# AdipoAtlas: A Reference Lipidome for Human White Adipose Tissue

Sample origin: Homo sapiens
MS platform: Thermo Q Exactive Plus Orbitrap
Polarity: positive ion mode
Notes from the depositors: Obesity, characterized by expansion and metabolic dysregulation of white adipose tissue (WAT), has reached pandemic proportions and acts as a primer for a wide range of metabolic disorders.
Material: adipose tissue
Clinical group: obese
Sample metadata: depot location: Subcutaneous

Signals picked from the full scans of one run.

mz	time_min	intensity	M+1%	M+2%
161.082	12.42	6.9e6	-	-
165.077	12.42	4.4e6	-	-
161.082	12.46	6.8e6	-	-
214.090	12.50	1.2e8	-	-
163.098	12.50	1.9e7	-	-
158.027	12.50	1.5e7	-	-
165.077	12.50	5.6e6	-	-
161.082	12.52	8.4e6	-	-
175.098	12.52	4.6e6	-	-
151.098	12.54	7.1e6	-	-
199.001	12.66	4.7e6	8	39
214.090	12.69	1.3e8	0	-
151.098	12.83	5.8e6	-	-
158.027	12.87	1.4e7	-	-
163.098	12.90	1.9e7	-	-
163.098	13.02	1.7e7	-	-
163.098	13.05	1.6e7	-	-
158.027	13.18	1.3e7	-	-
151.098	13.18	4.6e6	-	-
163.098	13.19	1.8e7	-	-
161.082	13.20	7.6e6	-	-
214.090	13.24	1.1e8	0	-
158.027	13.43	1.2e7	-	-
151.098	13.44	7.2e6	-	-
217.120	13.44	4.3e6	10	-
199.001	13.49	5.0e6	-	-
158.027	13.57	1.5e7	-	-
199.001	13.63	4.1e6	-	-
214.090	13.70	1.2e8	-	-
163.098	13.70	2.0e7	-	-
165.077	13.70	5.3e6	-	-
151.098	13.72	9.3e6	-	-
153.113	13.72	7.5e6	8	2
165.114	13.72	5.9e6	8	-
192.124	13.72	4.6e6	11	-
169.108	13.72	4.4e6	7	-
158.027	13.96	1.2e7	-	-
163.098	13.98	1.9e7	-	-
214.090	13.99	1.0e8	-	-
214.090	14.06	9.1e7	-	-
